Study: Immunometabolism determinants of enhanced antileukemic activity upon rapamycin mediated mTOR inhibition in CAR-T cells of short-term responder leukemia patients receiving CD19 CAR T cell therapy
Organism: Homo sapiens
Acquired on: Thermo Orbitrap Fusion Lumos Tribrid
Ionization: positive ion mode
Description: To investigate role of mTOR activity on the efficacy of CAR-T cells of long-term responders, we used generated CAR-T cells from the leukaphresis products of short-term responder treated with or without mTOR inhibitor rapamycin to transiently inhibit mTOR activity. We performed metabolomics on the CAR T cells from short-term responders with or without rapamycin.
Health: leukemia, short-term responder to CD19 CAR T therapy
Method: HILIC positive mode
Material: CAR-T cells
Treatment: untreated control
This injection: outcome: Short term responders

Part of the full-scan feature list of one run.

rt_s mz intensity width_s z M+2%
154 156.138 2.6e5 44 - -
154 565.566 1.2e5 7 - -
155 211.997 1.2e5 6 - -
155 326.378 3.3e5 5 - -
155 219.096 1.3e5 29 - -
156 214.142 1.4e5 18 - -
156 126.066 1.2e5 19 - -
157 81.045 7.4e5 6 - -
157 163.123 1.5e5 14 - -
157 218.154 1.3e5 58 - -
157 612.760 1.1e5 4 - -
157 121.966 1.3e6 3 - -
157 146.987 1.6e5 21 - -
159 102.123 2.6e5 6 - -
159 298.347 1.7e5 6 - -
159 268.999 1.6e5 3 - -
159 167.107 1.2e5 53 - -
159 144.975 2.9e5 9 - -
159 396.979 1.3e5 11 - -
160 103.955 1.3e6 19 - -
160 123.964 6.6e5 42 - -
160 105.954 6.4e5 50 - -
160 233.915 3.5e5 17 - -
160 235.913 3.2e5 21 - -
160 230.004 2.2e5 62 - -
160 152.071 1.3e6 17 - -
161 570.457 1.1e5 22 - -
162 298.097 1.2e6 11 - -
162 102.131 3.7e5 11 - -
162 102.131 3.5e5 8 - -
162 107.049 4.4e5 32 - -
163 121.966 1.2e6 3 - -
163 144.990 3.0e5 6 - -
163 178.287 1.6e5 5 - -
163 218.212 1.3e5 88 - -
163 153.102 1.2e5 109 - -
163 134.060 3.5e5 16 - -
163 159.113 2.1e5 15 - -
163 299.101 1.4e5 13 - -
163 153.074 1.1e5 14 - -
164 759.565 4.2e5 42 - -
164 270.316 1.3e5 5 - -
164 131.118 1.2e5 26 - -
164 141.091 1.2e5 92 - -
164 125.060 1.1e5 22 - -
164 100.076 8.1e5 36 - -
165 124.076 2.7e5 47 - -
165 630.194 1.1e5 5 - -
166 332.331 4.3e5 12 - -
166 757.549 1.4e5 19 - -
167 81.045 6.8e5 6 - -
168 140.126 1.2e5 29 - -
168 100.076 7.4e5 4 - -
168 445.120 2.0e5 32 - -
169 148.097 7.1e5 118 - -
169 776.558 1.8e5 8 - -
169 457.213 1.5e5 10 - -
169 812.614 1.3e5 6 - -
169 267.145 1.2e5 12 - -
170 97.076 7.2e5 13 - -
170 321.315 1.3e5 22 - -
170 157.061 1.3e5 23 - -
170 230.175 1.1e5 24 - -
170 339.345 9.4e5 43 1 -
170 100.076 6.9e5 6 - -
170 753.561 1.9e5 14 - -
171 139.123 8.2e5 23 - -
171 304.300 2.8e5 7 1 -
171 130.065 1.3e5 72 - -
172 121.966 1.2e6 4 - -
172 144.975 2.2e5 5 - -
172 102.123 2.2e5 6 - -
173 778.572 1.8e5 11 1 -
173 140.082 1.7e5 12 - -
173 151.112 1.3e5 24 - -
173 752.557 3.8e5 19 - -
173 271.025 1.9e5 13 - -
173 426.394 1.3e5 30 - -
173 154.123 1.2e5 24 - -
174 131.162 2.7e5 101 - -
174 233.994 1.7e5 9 - -
174 603.535 3.3e5 24 - -
174 137.096 1.8e5 222 - -
174 75.055 1.1e5 53 - -
175 750.542 3.0e5 19 1 -
175 676.546 1.3e5 32 - -
176 81.045 6.0e5 3 - -
176 748.527 1.8e5 13 1 -
177 605.550 8.6e5 42 - -
177 102.131 6.2e5 8 - -
177 725.530 2.0e5 15 - -
177 100.076 6.6e5 8 - -
177 392.228 1.2e5 31 - -
178 130.086 2.4e5 64 - -
178 604.538 1.6e5 22 - -
178 316.321 1.2e5 13 - -
178 784.583 1.1e5 19 - -
179 211.997 1.7e5 6 - -
180 97.076 6.8e5 5 - -
180 724.527 4.0e5 16 - -
180 221.092 3.0e5 41 - -
180 336.202 1.8e5 26 - -
180 591.535 1.2e5 9 - -
181 247.094 9.2e5 34 - -
181 766.562 1.5e5 8 - -
182 577.519 1.2e6 12 1 -
182 606.554 4.2e5 36 - -
182 575.503 1.4e5 13 1 -
182 81.045 7.4e5 10 - -
182 137.079 4.4e5 9 - -
182 254.018 3.1e5 207 - -
182 102.123 1.9e5 3 - -
183 548.328 1.4e5 30 - -
183 248.097 1.4e5 16 - -
184 675.543 2.4e5 100 - -
184 146.987 1.8e5 15 - -
184 144.989 3.5e5 18 - -
184 147.977 1.4e5 5 - -
185 144.988 3.5e5 17 - -
185 146.983 1.5e5 4 - -
185 200.128 1.4e5 120 - -
185 100.076 6.7e5 6 - -
185 726.540 1.3e5 24 - -
187 102.131 7.0e5 17 1 -
187 211.993 3.9e5 147 - -
187 288.290 3.6e5 9 1 -
187 123.080 6.0e5 274 - -
187 768.553 4.7e5 13 1 -
187 540.448 1.2e5 8 - -
188 339.185 1.7e5 8 - -
188 231.124 1.3e5 90 - -
189 653.550 1.1e5 24 - -
189 507.300 1.2e5 60 - -
190 766.535 1.3e5 10 - -
190 205.170 1.1e5 90 - -
191 97.076 7.3e5 6 - -
192 138.091 5.4e5 45 - -
192 175.087 2.0e5 20 - -
192 702.540 1.3e5 9 - -
192 278.195 1.2e5 37 - -
192 239.106 1.3e5 16 - -
193 193.006 1.6e5 105 - -
193 794.605 1.2e5 21 - -
193 432.280 1.1e5 34 - -
194 121.966 1.3e6 2 - -
194 271.014 7.5e5 186 - -
194 102.131 5.2e5 17 - -
194 170.118 2.9e5 152 - -
195 127.087 6.7e5 20 - -
196 808.584 3.5e5 14 - -
196 121.966 1.1e6 4 - -
196 193.163 2.7e5 17 - -
196 121.101 2.0e5 41 - -
197 147.055 1.8e5 50 - -
198 810.599 4.6e5 20 1 -
198 97.076 6.9e5 13 - -
198 144.985 3.0e5 9 - -
198 119.068 2.5e5 10 - -
198 174.149 2.2e5 16 - -
198 146.983 1.8e5 12 - -
198 747.572 1.5e5 14 - -
198 144.991 1.4e5 6 - -
198 836.614 1.3e5 16 - -
199 809.587 2.3e5 9 - -
199 768.590 1.5e5 22 - -
199 167.999 1.1e5 33 - -
200 102.131 6.8e5 20 - -
200 408.223 1.2e5 42 - -
200 224.128 1.1e5 6 - -
201 121.966 1.1e6 4 - -
201 210.009 4.1e5 203 - -
201 258.279 2.0e5 11 - -
201 555.176 1.2e5 19 - -
201 267.207 1.2e5 60 - -
202 355.064 7.8e5 17 - -
202 744.553 2.9e5 19 - -
202 813.618 1.3e5 25 - -
202 250.180 1.1e5 35 - -
202 100.076 6.7e5 17 - -
203 524.023 1.5e5 9 - -
203 81.045 7.7e5 2 - -
203 356.068 2.6e5 19 - -
203 812.614 2.2e5 21 - -
203 689.559 1.6e5 29 - -
204 167.093 2.5e5 17 - -
204 383.174 2.1e5 10 - -
204 745.557 1.2e5 26 - -
206 81.045 7.5e5 2 - -
206 127.087 6.6e5 8 - -
206 782.569 4.4e5 17 1 -
206 268.998 1.6e5 5 - -
207 196.126 1.4e5 68 - -
207 144.991 1.2e5 4 - -
207 210.160 1.2e5 41 - -
207 280.191 1.1e5 54 - -
207 814.631 1.5e5 19 - -
208 253.021 1.1e6 224 - -
208 145.076 3.0e5 31 - -
208 151.112 1.3e5 40 - -
208 151.979 1.3e5 13 - -
